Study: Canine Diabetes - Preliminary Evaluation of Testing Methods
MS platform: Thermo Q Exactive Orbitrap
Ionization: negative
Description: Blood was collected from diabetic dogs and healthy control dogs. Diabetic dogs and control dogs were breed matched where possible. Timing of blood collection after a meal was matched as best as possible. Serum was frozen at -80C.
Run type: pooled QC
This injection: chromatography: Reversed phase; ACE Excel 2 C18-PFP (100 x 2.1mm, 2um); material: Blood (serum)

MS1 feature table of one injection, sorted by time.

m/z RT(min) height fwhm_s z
159.1028 9.26 1.6e5 2 1
279.0332 9.27 1.5e5 3 1
145.0870 9.28 7.1e5 3 1
166.9243 9.28 2.0e5 24 -
180.9731 9.28 4.3e5 36 -
287.1498 9.28 2.3e5 2 1
283.0280 9.28 1.1e5 5 1
609.2521 9.28 1.1e5 2 1
171.1027 9.29 2.6e5 2 1
152.9785 9.29 1.2e5 24 -
233.0429 9.30 2.1e5 2 1
88.9877 9.30 1.9e5 2 -
121.0659 9.30 1.4e5 2 1
232.9946 9.31 5.2e5 5 1
158.9785 9.31 2.1e5 25 -
178.9489 9.31 1.2e5 25 -
383.1531 9.32 1.4e5 4 1
445.2085 9.32 1.3e5 2 1
87.0083 9.34 4.3e5 133 -
259.1185 9.34 1.5e5 3 1
229.1443 9.34 9.8e4 2 1
259.1548 9.35 5.8e5 2 1
229.1079 9.35 2.2e5 2 1
281.1005 9.35 1.1e5 2 1
231.1599 9.36 1.7e5 2 1
253.1080 9.36 1.3e5 2 1
317.1140 9.36 3.0e5 2 1
269.1393 9.36 2.2e5 2 1
273.1235 9.36 1.1e5 2 1
164.9569 9.37 1.1e5 36 -
204.0664 9.37 5.8e5 2 1
215.1286 9.37 2.3e5 3 1
226.0179 9.38 8.0e5 4 1
175.9594 9.38 1.9e5 25 -
387.1846 9.39 3.8e5 4 1
200.0927 9.39 1.4e5 3 1
164.9272 9.39 5.9e5 24 -
232.9146 9.39 9.8e4 24 -
229.0174 9.40 5.3e5 5 1
389.0911 9.40 1.9e5 3 -
310.9309 9.40 1.1e5 24 -
303.1812 9.40 1.9e5 4 1
266.9944 9.40 1.3e5 5 1
541.2650 9.40 1.8e5 2 1
287.1499 9.41 3.1e5 2 1
201.1131 9.41 2.1e5 2 1
119.0498 9.41 1.7e5 5 -
183.1025 9.41 1.5e5 2 1
92.0250 9.41 2.2e5 33 -
146.9611 9.41 2.0e5 25 -
167.0349 9.42 5.1e5 2 1
171.1027 9.42 4.4e5 3 -
304.9139 9.43 1.3e5 24 -
242.9433 9.43 5.7e5 24 -
257.1394 9.45 2.7e5 2 1
271.1550 9.45 1.0e5 2 1
214.1448 9.46 5.9e5 2 1
219.0274 9.46 2.0e5 2 1
259.1186 9.46 1.3e5 2 1
243.0772 9.46 1.2e5 2 1
228.9939 9.47 2.4e5 3 1
127.0150 9.47 1.0e5 46 -
343.2124 9.48 2.8e5 5 -
407.2080 9.48 1.0e5 2 1
495.2237 9.49 2.7e5 2 1
259.1549 9.49 6.4e5 2 1
227.0925 9.50 2.0e5 3 1
257.1030 9.50 1.2e5 2 1
104.9537 9.51 1.8e5 35 -
106.0409 9.52 4.5e5 1 1
88.9877 9.52 3.5e5 1 -
109.0407 9.52 1.3e5 1 -
311.1113 9.53 1.6e5 3 1
211.0977 9.54 2.3e5 3 1
295.0636 9.54 1.3e5 3 1
195.0660 9.54 1.3e5 2 1
241.1058 9.55 5.5e5 2 1
303.0761 9.55 2.4e5 2 1
309.0932 9.55 1.4e5 2 1
245.0123 9.55 4.8e5 4 1
541.2651 9.55 2.3e5 2 1
121.0296 9.55 1.2e5 26 1
245.1394 9.55 1.2e5 3 1
180.8997 9.55 1.1e5 35 -
248.9603 9.56 1.7e5 35 -
289.1292 9.56 1.0e5 2 1
283.1186 9.57 2.8e5 2 1
229.1080 9.58 9.8e4 3 1
199.0975 9.58 5.2e5 2 1
317.1243 9.58 3.7e5 2 1
213.1132 9.58 1.3e5 3 1
163.0401 9.59 4.7e5 2 1
157.0870 9.59 1.2e5 4 1
198.1135 9.60 1.8e5 2 1
102.9566 9.61 4.8e5 35 -
525.2704 9.61 3.6e5 2 1
403.1621 9.61 1.5e5 2 1
249.0767 9.61 1.1e5 2 1
259.1186 9.61 1.0e5 3 1
227.0023 9.62 1.3e5 7 -
171.1027 9.63 1.9e5 14 1
194.0458 9.64 2.5e5 2 1
539.2494 9.64 1.5e5 2 1
343.2124 9.64 1.2e5 3 1
271.1552 9.65 1.8e5 3 1
197.9631 9.65 9.8e4 24 -
185.0819 9.66 4.6e5 3 1
229.0170 9.66 1.5e5 5 -
141.0920 9.67 1.7e5 3 -
473.1453 9.67 1.2e5 2 1
291.1449 9.67 6.5e5 2 1
71.0492 9.67 2.0e5 2 -
97.0653 9.67 1.7e5 2 -
371.0859 9.67 1.6e5 4 -
330.1930 9.67 1.6e5 2 -
643.2246 9.67 1.1e5 3 -
576.2428 9.67 1.0e5 3 -
381.1144 9.67 6.7e5 4 1
399.1485 9.67 2.3e5 4 1
581.2551 9.67 2.2e5 3 -
530.3321 9.67 2.2e5 2 1
126.8810 9.67 1.3e5 3 -
249.0312 9.67 1.2e5 4 -
545.2055 9.67 1.2e5 2 -
303.0978 9.68 7.6e5 4 1
335.0361 9.68 2.1e5 3 -
289.1459 9.68 1.5e5 3 -
371.0110 9.68 1.4e5 3 -
365.0692 9.68 1.2e5 4 -
95.0493 9.68 1.0e5 2 -
345.0643 9.68 3.4e5 3 1
575.2381 9.68 3.3e5 3 -
443.0842 9.68 2.3e5 4 1
464.3009 9.68 1.7e5 2 1
343.1166 9.68 1.4e5 3 -
199.0976 9.68 7.4e5 2 1
242.9973 9.68 4.5e5 4 1
228.1610 9.68 1.4e5 2 -
451.1412 9.68 1.4e5 3 -
170.8707 9.69 2.6e5 3 -
305.0954 9.69 2.5e5 3 -
330.1163 9.69 1.6e5 3 -
167.1295 9.69 2.2e5 2 -
267.0858 9.69 1.7e5 2 -
172.8679 9.69 1.5e5 3 -
227.0899 9.69 3.4e5 2 1
88.9876 9.69 2.2e5 1 -
189.1133 9.69 1.5e5 16 -
449.1018 9.69 1.0e5 4 -
125.0972 9.70 7.9e5 2 1
237.1137 9.70 2.9e5 2 1
129.9758 9.70 1.9e5 25 -
211.0978 9.71 2.9e5 2 1
422.1394 9.71 2.3e5 2 1
136.0516 9.71 9.9e4 1 -
259.1546 9.72 9.8e4 2 1
273.1704 9.72 2.4e5 3 1
387.1847 9.72 1.6e5 4 -
304.9142 9.73 1.1e5 4 -
310.9311 9.73 1.0e5 3 -
385.1692 9.74 1.5e5 5 1
243.1238 9.75 5.3e5 2 1
183.1026 9.75 1.0e5 2 1
481.2440 9.76 3.5e5 2 1
244.0414 9.76 1.0e5 5 -
106.0409 9.76 6.0e5 1 1
88.9876 9.76 4.3e5 1 -
109.0406 9.76 1.6e5 2 -
122.0361 9.76 1.1e5 1 -
136.0516 9.76 1.1e5 1 -
107.0361 9.76 1.0e5 1 -
345.1810 9.77 1.7e5 2 1
313.0362 9.77 8.1e5 3 1
125.0972 9.77 5.1e5 2 1
381.1143 9.77 4.8e5 2 1
513.2678 9.77 3.6e5 1 1
345.0642 9.77 2.6e5 2 1
575.2380 9.77 1.6e5 2 1
303.0072 9.77 1.4e5 4 1
491.2868 9.77 1.3e5 1 1
513.1776 9.77 1.1e5 2 1
303.0978 9.78 5.5e5 2 1
291.1450 9.78 1.9e5 2 1
365.0691 9.78 1.1e5 2 1
371.0857 9.78 1.1e5 2 -
330.0259 9.78 1.1e5 2 -
581.2554 9.78 1.0e5 1 1
443.0846 9.78 1.7e5 2 1
289.1459 9.78 1.4e5 2 1
88.9876 9.78 3.0e5 1 -
273.1348 9.79 1.1e5 2 -
252.0446 9.79 3.6e5 2 1
93.0075 9.80 1.1e5 38 -
161.0245 9.80 1.0e5 2 -
255.1236 9.80 5.3e5 2 1
165.0918 9.80 1.0e5 3 1
281.1006 9.82 6.2e5 2 1
259.1184 9.82 3.9e5 2 1
343.0700 9.82 3.1e5 2 1
317.1967 9.82 2.6e5 2 1
249.0896 9.82 2.2e5 2 1
349.0879 9.82 1.0e5 2 1
146.9661 9.84 9.8e4 12 -
462.1770 9.84 4.2e5 2 1
179.0713 9.84 2.6e5 2 1
119.9470 9.84 1.5e5 11 -
221.1183 9.84 2.1e5 2 1
402.2128 9.84 1.4e5 2 -
162.8391 9.85 7.6e5 2 1
237.0896 9.85 6.3e5 2 1
229.0173 9.85 5.4e5 4 1
441.1805 9.85 4.4e5 1 1
185.0818 9.85 3.6e5 2 -
447.1975 9.85 3.3e5 2 1
259.0713 9.85 3.2e5 2 1
301.0376 9.85 2.6e5 2 1
463.1612 9.85 2.1e5 2 1
291.0092 9.85 1.9e5 2 1
299.0900 9.85 1.8e5 2 1
139.1129 9.85 1.7e5 2 -
291.0826 9.86 5.4e5 3 1
217.0174 9.86 3.9e5 7 -
183.1027 9.86 2.5e5 2 1
281.0537 9.86 1.4e5 2 -
275.0370 9.86 1.4e5 2 -
201.4114 9.86 1.1e5 1 -
353.0528 9.86 2.2e5 3 -
257.1397 9.86 1.5e5 3 -
271.1184 9.86 1.1e5 5 -
307.0312 9.87 1.3e5 2 -
187.1336 9.87 1.1e5 2 -
424.1977 9.88 2.4e5 3 -
343.2124 9.88 1.8e5 2 1
475.1946 9.89 4.3e5 3 1
225.1131 9.89 7.7e5 2 1
214.1448 9.89 2.5e5 3 1
331.1398 9.89 1.6e5 2 1
213.1131 9.90 7.3e5 5 -
190.9284 9.91 6.2e5 18 1
242.9432 9.91 5.5e5 8 1
183.0661 9.91 1.7e5 2 1
151.0400 9.91 1.7e5 2 1
304.9137 9.91 1.1e5 8 -
310.9308 9.91 1.1e5 7 -
129.9758 9.92 1.3e5 5 -
140.9862 9.92 1.3e5 19 -
464.3014 9.93 2.0e5 2 1
313.1188 9.93 1.3e5 2 1
88.9877 9.94 5.2e5 1 -
169.0870 9.94 3.5e5 2 1
109.0406 9.94 1.9e5 1 -
122.0361 9.94 1.3e5 1 -
107.0361 9.94 1.3e5 1 -
145.0515 9.94 1.2e5 1 -
136.0517 9.94 1.2e5 1 -
89.0240 9.94 3.5e5 97 1
150.0018 9.94 2.6e5 3 1
193.0504 9.94 1.1e5 2 1
83.0246 9.95 6.0e5 5 -
88.9877 9.95 5.5e5 1 -
241.1069 9.96 1.9e5 3 -
199.0080 9.96 1.7e5 2 -
209.0368 9.96 3.6e5 2 1
298.0606 9.96 2.9e5 2 1
226.0272 9.96 1.9e5 2 1
236.0902 9.96 1.8e5 2 1
305.0882 9.96 1.6e5 2 1
347.1246 9.97 4.9e5 2 1
360.1021 9.97 3.0e5 2 1
178.0509 9.97 2.1e5 2 1
273.1344 9.97 1.4e5 3 1
277.0241 9.97 1.4e5 2 1
409.2229 9.97 1.2e5 2 1
140.0432 9.97 4.9e5 3 -
331.1396 9.97 4.6e5 2 1
194.9827 9.97 3.5e5 2 -
222.0019 9.98 4.8e5 2 -
272.9992 9.98 4.3e5 2 1
196.9801 9.98 1.2e5 2 -
227.1291 9.99 3.1e5 2 1
266.9825 9.99 1.9e5 2 -
440.1324 9.99 6.5e5 2 1
273.1710 9.99 2.2e5 2 -
106.0408 9.99 4.0e5 1 -
214.1446 10.00 5.0e5 2 -
356.1167 10.00 1.2e5 3 -
514.2842 10.00 5.0e5 3 1
139.0283 10.00 2.0e5 3 -
349.1095 10.01 7.4e5 3 1
107.0495 10.01 4.8e5 2 -
880.3193 10.01 3.2e5 2 1
385.1682 10.01 2.5e5 4 -
365.0961 10.01 2.2e5 3 -
376.1068 10.01 1.5e5 3 -
418.1499 10.01 1.4e5 2 1
222.1133 10.01 6.8e5 2 1
326.1246 10.01 5.7e5 2 1
378.0952 10.01 4.3e5 2 1
886.3362 10.01 3.7e5 2 1
645.1975 10.01 2.8e5 3 1
426.0491 10.01 1.5e5 3 -
223.0977 10.01 1.0e5 2 -
109.0405 10.01 3.0e5 1 -
130.0410 10.01 1.4e5 1 -
110.0359 10.01 1.4e5 1 -
651.2150 10.01 1.2e5 3 -
345.1920 10.01 1.1e5 2 -
125.0356 10.01 1.1e5 1 -
111.0199 10.01 1.0e5 2 -
88.0036 10.01 9.9e4 1 -
83.0246 10.02 7.4e5 1 -
239.0921 10.02 3.1e5 2 1
503.2411 10.02 1.3e5 2 -
505.2665 10.02 9.9e4 2 -
410.0766 10.02 8.0e5 3 1
405.9916 10.02 3.9e5 2 -
228.1602 10.02 3.8e5 2 1
164.8362 10.02 2.9e5 2 -
407.9879 10.02 2.5e5 2 -
171.1027 10.02 1.2e5 4 -
93.0074 10.02 1.2e5 33 -
229.1442 10.02 3.0e5 4 1
466.2087 10.02 9.9e4 2 -
185.0819 10.03 6.8e5 3 1
338.0776 10.03 6.5e5 3 1
193.0902 10.03 3.4e5 5 -
478.0640 10.03 1.5e5 4 -
416.0937 10.03 3.9e5 4 1
215.0383 10.03 1.2e5 6 -
106.0409 10.04 6.5e5 1 -
319.1295 10.04 4.9e5 4 1
173.1182 10.04 4.7e5 3 1
297.0377 10.04 2.5e5 2 1
88.9876 10.04 2.0e5 1 -
122.0361 10.04 1.0e5 1 -
225.1131 10.04 3.8e5 3 1
194.9826 10.04 1.7e5 3 -
179.0712 10.04 1.4e5 3 1
222.0020 10.04 2.4e5 2 -
272.9991 10.04 1.5e5 2 1
200.1292 10.06 7.8e5 2 1
347.2437 10.06 3.6e5 2 1
158.9785 10.06 1.9e5 41 -
527.2132 10.07 2.7e5 2 1
405.1917 10.07 5.4e5 2 1
395.1628 10.07 4.0e5 2 1
403.1970 10.07 1.9e5 2 1
473.1794 10.07 1.5e5 2 1
497.2178 10.07 1.3e5 2 1
166.9243 10.08 1.6e5 24 -
178.0509 10.08 1.5e5 2 -
353.1216 10.08 1.3e5 2 1
304.9138 10.08 1.1e5 25 -
106.0409 10.08 8.1e5 2 1
88.9877 10.08 4.1e5 1 -
146.9611 10.08 1.8e5 41 -
122.0361 10.08 1.2e5 2 -
136.0517 10.08 1.1e5 2 -
107.0361 10.08 1.0e5 2 -
415.1963 10.09 1.2e5 3 1
164.9272 10.09 4.9e5 24 -
361.1404 10.09 1.2e5 2 1
205.0505 10.09 1.1e5 2 -
257.1394 10.10 5.0e5 2 1
180.9730 10.11 3.6e5 24 -
178.9489 10.11 1.1e5 41 -
109.0406 10.11 3.1e5 1 -
122.0361 10.11 2.5e5 1 -
145.0517 10.11 2.0e5 1 -
107.0361 10.11 2.0e5 1 -
136.0517 10.11 1.6e5 1 -
163.0625 10.11 1.5e5 1 -
131.0361 10.11 1.4e5 1 -
130.0411 10.11 1.4e5 1 -
134.0361 10.11 1.3e5 1 -
110.0359 10.11 1.3e5 1 -
124.0517 10.11 1.1e5 1 -
125.0356 10.11 1.0e5 1 -
148.0516 10.11 9.9e4 1 -
239.1288 10.12 1.1e5 2 1
242.9433 10.13 5.0e5 25 -
175.9594 10.13 1.6e5 41 -
88.9877 10.14 4.0e5 1 -
257.0795 10.14 7.8e5 2 1
319.0498 10.14 1.4e5 2 1
325.0667 10.14 9.9e4 2 1
309.1012 10.15 1.6e5 5 1
218.0821 10.15 9.8e4 2 1
227.1288 10.15 2.5e5 2 1
273.1343 10.15 6.2e5 2 1
88.9877 10.17 4.1e5 2 -
352.0858 10.18 2.5e5 5 1
488.1924 10.18 1.3e5 2 1
515.2859 10.18 1.0e5 2 1
183.1026 10.19 1.8e5 4 1
269.1391 10.19 1.7e5 2 1
367.1300 10.19 1.1e5 2 1
313.1654 10.19 1.9e5 2 1
271.1550 10.19 1.5e5 2 1
295.1315 10.20 7.5e5 2 1
